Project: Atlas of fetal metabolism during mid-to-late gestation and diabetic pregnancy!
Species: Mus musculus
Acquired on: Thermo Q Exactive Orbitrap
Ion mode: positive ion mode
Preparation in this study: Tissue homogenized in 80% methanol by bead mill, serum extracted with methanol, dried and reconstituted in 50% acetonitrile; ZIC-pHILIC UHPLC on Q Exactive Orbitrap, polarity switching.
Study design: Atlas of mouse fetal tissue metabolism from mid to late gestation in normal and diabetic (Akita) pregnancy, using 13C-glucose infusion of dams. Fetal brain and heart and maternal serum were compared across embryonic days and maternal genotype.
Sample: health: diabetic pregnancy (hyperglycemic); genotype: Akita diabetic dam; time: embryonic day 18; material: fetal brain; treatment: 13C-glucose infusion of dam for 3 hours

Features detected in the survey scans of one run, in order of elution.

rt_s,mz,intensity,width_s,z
722,204.1341,5.0e4,26,-
722,483.2737,4.2e4,16,-
722,207.0505,3.7e4,17,-
722,435.1584,3.6e4,13,-
722,247.1780,3.2e4,23,-
722,345.0483,2.3e4,20,-
722,380.1812,2.2e4,16,-
722,413.1765,2.1e4,13,-
722,429.1411,1.8e4,13,-
722,246.2246,1.7e4,20,-
722,253.1324,1.6e4,23,-
722,583.2379,1.2e4,13,-
722,310.1129,9.9e3,13,-
725,191.1024,2.1e5,29,1
725,129.1023,9.6e4,23,-
725,477.2700,6.1e4,16,-
725,337.1691,5.1e4,20,-
725,340.1892,4.2e4,26,-
725,207.0918,3.1e4,23,-
725,499.2524,3.1e4,13,-
725,402.1639,2.3e4,17,-
725,435.1459,2.3e4,13,-
725,225.0898,1.9e4,26,-
725,74.0237,1.6e4,52,-
725,521.2329,1.6e4,13,-
725,173.0807,1.3e4,146,-
725,173.1091,1.1e4,13,-
725,244.0964,7.4e3,13,-
725,81.0175,7.0e3,79,-
729,147.1336,1.9e5,10,1
729,147.1044,9.2e4,23,-
729,147.1027,6.4e4,23,-
729,147.1242,4.6e4,33,-
729,317.2178,4.1e4,23,-
729,130.0698,2.3e4,23,-
729,112.0759,2.0e4,29,-
729,423.1820,1.6e4,46,-
729,128.0706,1.5e4,79,-
729,130.1257,1.5e4,20,-
729,131.0834,1.3e4,20,-
729,101.1076,1.2e4,13,-
732,490.1645,2.0e5,22,1
732,174.1236,7.6e4,26,-
732,512.1467,5.2e4,26,-
732,147.0847,3.3e4,29,-
732,833.2098,2.2e4,19,-
732,306.0813,2.1e4,16,-
732,385.2437,2.1e4,23,-
732,193.1333,1.8e4,97,-
732,454.1957,1.3e4,23,-
732,186.1236,1.0e4,128,-
732,201.1233,8.9e3,39,-
735,147.1592,1.7e5,33,-
735,212.1268,1.1e5,45,-
735,212.1053,7.9e4,39,-
735,240.1419,4.9e4,485,-
735,506.1282,4.3e4,23,-
735,73.9021,3.6e4,9,-
735,257.1488,2.4e4,101,-
735,827.1972,2.4e4,13,-
735,177.0545,1.3e4,421,-
735,621.0677,1.2e4,19,-
735,153.1273,1.2e4,155,-
735,154.0861,9.2e3,129,-
738,286.0552,9.7e4,19,-
738,212.0134,9.2e4,29,-
738,212.0549,7.3e4,26,-
738,212.1793,5.7e4,29,-
738,679.2691,4.8e4,13,-
738,811.2234,4.6e4,16,1
738,621.1926,2.5e4,33,2
738,240.0499,2.3e4,16,-
738,382.1998,1.9e4,33,-
738,258.1096,1.7e4,43,-
738,150.0267,1.4e4,42,-
738,222.0395,1.3e4,12,-
738,218.1384,1.1e4,70,-
738,185.1536,1.1e4,162,-
738,394.1886,9.7e3,29,-
741,492.1815,2.0e5,12,1
741,276.0708,1.5e5,19,1
741,986.1950,1.4e5,12,1
741,681.1002,1.3e5,12,1
741,353.1184,1.3e5,16,1
741,367.1340,1.2e5,19,1
741,194.0445,1.2e5,19,-
741,212.0610,1.0e5,42,-
741,73.9025,1.0e5,9,-
741,258.0604,8.5e4,19,-
741,687.1103,7.9e4,23,1
741,981.2407,5.6e4,12,-
741,533.1638,5.6e4,19,-
741,397.1081,5.3e4,16,-
741,643.1452,5.0e4,12,-
741,571.1194,4.2e4,16,-
741,492.1389,3.7e4,23,-
741,876.2144,3.3e4,16,-
741,73.3519,3.3e4,12,-
741,80.5183,3.0e4,19,-
741,212.0735,2.6e4,56,-
741,228.1229,2.4e4,42,-
741,129.0171,2.4e4,16,-
741,546.1589,2.4e4,16,-
741,212.1130,2.2e4,36,-
741,74.0140,2.2e4,12,-
741,400.0533,2.2e4,16,-
741,102.0553,2.2e4,674,-
741,143.0814,2.1e4,311,-
741,84.0441,1.9e4,16,-
741,348.0711,1.8e4,22,-
741,262.0502,1.8e4,29,-
741,710.3621,1.5e4,49,-
741,459.0480,1.5e4,29,-
741,166.0495,1.4e4,32,-
741,689.0844,1.4e4,19,-
741,185.1171,1.3e4,152,-
741,198.1122,1.2e4,53,-
741,238.1797,1.1e4,304,-
741,268.0446,1.1e4,12,-
741,104.0428,1.1e4,26,-
741,104.0594,9.5e3,29,-
744,256.1651,1.0e5,485,-
744,385.0721,8.9e4,26,1
744,322.2285,5.3e4,26,-
744,322.1437,5.1e4,19,-
744,703.0792,2.5e4,19,-
744,667.1047,2.2e4,16,-
744,290.2683,1.7e4,345,-
744,463.0946,1.4e4,12,-
744,342.2018,1.4e4,19,-
744,422.0354,1.3e4,13,-
744,421.3213,1.2e4,93,-
744,536.1641,1.1e4,59,-
744,115.1119,1.0e4,82,-
744,115.0868,9.4e3,62,-
744,330.2016,8.5e3,29,-
748,175.1817,1.0e5,13,-
748,212.1308,8.5e4,36,-
748,496.1875,7.7e4,19,1
748,401.0494,6.7e4,26,-
748,212.1376,3.4e4,22,-
748,212.1151,3.0e4,23,-
748,70.0649,2.8e4,16,-
748,212.0778,2.2e4,56,-
748,322.1565,1.6e4,19,-
748,212.0500,1.5e4,56,-
748,235.1171,1.1e4,53,-
748,174.1490,8.9e3,39,-
751,175.0587,2.3e5,20,1
751,366.0398,1.3e5,29,1
751,175.1023,8.2e4,16,-
751,175.1515,7.6e4,20,-
751,175.0852,5.7e4,23,-
751,407.0540,3.4e4,29,-
751,423.0311,3.2e4,26,-
751,388.0218,2.6e4,23,-
751,212.1188,2.4e4,39,-
751,442.0219,2.1e4,23,-
751,253.1797,1.0e4,91,-
754,158.0922,2.3e5,26,1
754,175.1420,2.0e5,13,1
754,175.1081,9.5e4,30,-
754,518.1709,5.6e4,17,1
754,175.1311,5.0e4,30,-
754,130.0975,3.6e4,26,-
754,382.0138,1.9e4,32,-
754,464.0035,1.8e4,26,-
754,540.1521,1.6e4,13,-
754,464.0175,1.5e4,29,-
754,201.1594,1.2e4,70,-
754,187.0961,9.1e3,71,-
754,115.0949,8.7e3,249,-
758,178.1287,8.1e4,26,1
758,219.1083,7.8e4,23,-
758,349.2298,6.3e4,16,-
758,70.0652,6.1e4,20,-
758,253.0959,3.0e4,26,-
758,157.1082,1.5e4,26,-
758,408.1878,1.2e4,16,-
758,87.0789,1.2e4,33,-
758,173.1284,9.3e3,252,-
758,354.2839,9.1e3,23,-
758,161.0960,7.7e3,26,-
758,118.1004,6.9e3,219,-
758,274.2733,6.7e3,135,-
761,175.1344,8.6e4,23,-
761,238.1144,8.2e4,23,-
761,175.1491,5.1e4,33,-
761,254.0919,4.4e4,23,-
761,237.0807,4.2e4,26,-
761,212.0112,3.9e4,51,-
761,371.2117,3.5e4,20,-
761,213.0745,3.1e4,23,-
761,295.0771,2.8e4,26,-
761,190.0497,1.7e4,485,-
761,235.0562,1.7e4,13,-
761,175.1844,1.5e4,20,-
761,243.1369,1.2e4,43,-
761,262.1433,1.2e4,82,-
761,200.1834,1.1e4,75,-
761,295.1185,1.0e4,16,-
761,259.0749,1.0e4,20,-
761,150.0760,9.5e3,90,-
761,202.1070,8.9e3,125,-
761,415.2103,8.2e3,225,-
761,183.1378,7.5e3,194,-
764,175.1251,1.6e5,26,-
764,219.0825,1.1e5,26,1
764,146.1650,7.4e4,416,-
764,391.0518,1.8e4,23,-
764,179.0903,1.4e4,23,-
764,317.0592,1.3e4,23,-
764,235.0977,1.2e4,20,-
764,319.0297,1.1e4,13,-
764,149.0597,8.9e3,82,-
764,113.0599,5.9e3,20,-
768,164.0667,1.6e5,377,1
768,123.0404,1.1e5,384,1
768,206.1751,1.1e4,46,-
768,158.9218,1.1e4,83,-
768,114.0552,9.7e3,167,-
768,224.1280,8.7e3,156,-
768,117.0661,8.4e3,232,-
768,200.1643,7.1e3,226,-
768,101.0601,5.5e3,115,-
771,203.0064,3.4e4,153,-
771,400.8864,9.5e3,69,-
771,180.9039,7.6e3,104,-
771,186.1122,7.1e3,246,-
771,178.9028,6.8e3,205,-
774,162.1123,9.2e3,256,-
774,189.1134,7.7e3,126,-
774,313.9827,7.6e3,167,-
774,124.0039,6.7e3,209,-
774,216.1230,6.1e3,133,-
774,242.9067,6.1e3,52,-
774,117.1388,5.3e3,55,-
777,175.0983,2.7e4,26,-
777,220.9249,2.0e4,150,-
777,189.1617,1.2e4,16,-
777,177.9935,1.0e4,205,-
777,164.0083,1.0e4,82,-
777,157.0284,1.0e4,246,-
777,165.0704,8.3e3,195,-
777,150.0265,6.3e3,229,-
777,196.0393,5.7e3,63,-
777,300.2010,5.2e3,84,-
781,139.0178,1.4e5,423,-
781,142.9480,6.9e4,222,-
781,212.0591,4.6e4,30,-
781,180.0442,3.5e4,258,-
781,218.9839,2.2e4,164,-
781,217.9498,2.1e4,174,-
781,252.1629,1.9e4,30,-
781,291.0680,1.6e4,181,-
781,180.0616,1.2e4,161,-
781,221.0167,1.2e4,215,-
781,396.9140,9.4e3,181,-
781,621.6942,8.9e3,34,-
781,198.9431,8.7e3,150,-
781,391.9600,7.5e3,143,-
781,400.2215,7.3e3,17,-
781,264.1587,6.5e3,195,-
781,299.3051,6.5e3,30,-
781,99.0557,6.2e3,195,-
784,122.0064,4.2e4,222,1
784,190.1317,2.7e4,24,-
784,275.0905,2.3e4,177,-
784,163.0327,1.9e4,219,-
784,211.1166,1.7e4,23,-
784,201.9726,1.5e4,136,-
784,144.1130,1.4e4,28,-
784,179.0275,9.4e3,181,-
784,222.9207,8.6e3,209,-
784,354.0351,8.2e3,93,-
784,208.1545,7.5e3,81,-
784,92.0710,5.3e3,38,-
784,227.2001,5.2e3,35,-
784,250.1797,5.0e3,31,-
787,189.1274,9.7e3,17,-
787,189.1230,7.4e3,195,-
787,135.0804,5.5e3,226,-
791,451.1186,5.1e4,21,1
791,473.1009,2.1e4,21,-
791,223.9541,1.6e4,198,-
791,189.0643,9.7e3,24,-
791,118.0728,6.4e3,144,-
791,157.0800,5.9e3,85,-
791,136.9461,5.9e3,64,-
791,218.9359,4.6e3,35,-
794,239.9320,9.7e3,209,-
794,322.9097,7.6e3,143,-
794,318.9379,5.9e3,137,-
794,143.0701,5.8e3,215,-
798,212.0596,4.9e4,60,-
798,274.0565,1.6e4,205,-
798,104.0594,6.2e3,130,-
798,312.9997,6.2e3,137,-
798,154.0861,5.6e3,116,-
798,113.0712,5.0e3,31,-
798,240.1705,5.0e3,21,-
798,286.2008,4.7e3,110,-
801,186.1852,4.3e3,25,-
801,121.9732,4.0e3,25,-
805,212.1257,3.6e4,21,-
805,242.9990,1.0e4,164,-
805,215.0159,6.2e3,109,-
808,212.1178,1.5e4,21,-
808,118.1206,5.5e3,31,-
808,215.0761,5.3e3,67,-
808,140.9590,4.6e3,92,-
812,193.0946,5.9e4,199,-
812,261.1205,3.2e4,229,-
812,290.0341,1.3e4,209,-
812,226.1076,4.7e3,50,-
812,284.2944,4.6e3,46,-
812,103.0870,4.5e3,49,-
815,203.0525,1.6e4,192,-
815,274.9308,7.5e3,113,-
815,171.0885,5.5e3,60,-
815,290.9049,5.4e3,89,-
815,141.1273,5.2e3,32,-
815,354.2842,4.4e3,42,-
815,225.0200,4.3e3,39,-
819,621.5686,1.0e4,32,-
819,104.0428,6.3e3,98,-
826,257.9323,2.0e5,28,-
826,262.8877,6.6e4,28,-
826,274.9588,6.3e4,28,-
826,279.9142,3.7e4,28,-
826,284.8696,3.7e4,28,-
826,360.9054,8.3e3,25,-
826,469.0199,6.7e3,21,-
826,320.9275,6.7e3,21,-
826,300.8434,6.7e3,18,-
826,366.9100,6.2e3,18,-
826,495.8476,6.1e3,14,-
826,303.9021,4.4e3,21,-
830,306.8515,1.1e4,21,-
830,325.8957,7.8e3,25,-
830,344.9280,6.0e3,18,-
830,342.2014,5.9e3,92,-
830,490.8923,5.4e3,14,-
830,212.1202,4.7e3,46,-
830,473.9754,4.4e3,18,-
830,138.0662,4.3e3,42,-
833,243.1373,5.0e3,43,-
833,112.0508,4.8e3,124,-
833,211.1691,4.2e3,28,-
833,330.2015,4.0e3,18,-
837,270.1805,4.7e3,57,-
840,359.8801,3.5e4,28,-
840,405.8496,8.4e3,18,-
840,104.0992,5.7e3,99,-
840,274.1755,5.5e3,106,-
840,220.1324,4.8e3,43,-
844,337.8983,1.3e5,25,-
844,354.9248,8.9e4,25,-
844,342.8537,3.8e4,25,-
844,364.8356,2.9e4,25,-
844,386.8172,9.2e3,21,-
844,217.0818,5.3e3,78,-
844,188.9576,4.6e3,82,-
851,178.9861,4.5e3,32,-
855,212.1776,3.8e4,42,-
855,118.1207,5.7e3,28,-
855,287.2212,4.2e3,74,-
855,159.1015,4.0e3,29,-
855,134.0447,3.8e3,43,-
858,621.1927,6.0e3,32,-
858,194.0980,5.2e3,124,-
858,240.1705,5.1e3,35,-
858,280.2628,4.8e3,43,-
858,103.0870,4.7e3,43,-
858,232.1172,4.5e3,18,-
858,216.1594,4.2e3,53,-
858,221.0737,4.1e3,53,-
862,213.1846,4.5e3,57,-
862,100.0247,4.5e3,92,-
862,92.0710,4.2e3,25,-
865,212.0136,4.2e4,28,-
865,100.0397,4.6e3,103,-
865,214.1797,4.5e3,57,-
872,434.8911,2.2e4,25,-
872,417.8645,1.0e4,21,-
872,212.0781,9.5e3,167,-
872,332.0529,5.1e3,25,-
872,232.1904,4.4e3,32,-
872,161.0920,4.3e3,78,-
876,373.9443,1.3e4,171,-
876,439.8465,6.7e3,18,-
876,497.8870,6.5e3,14,-
876,113.0712,4.5e3,32,-
879,437.9243,8.0e3,161,-
883,212.1284,4.2e4,82,-
883,188.0917,4.5e3,122,-
886,280.9832,8.8e3,201,-
886,112.0759,4.6e3,84,-
890,96.9577,1.6e4,225,-
890,311.9442,9.8e3,116,-
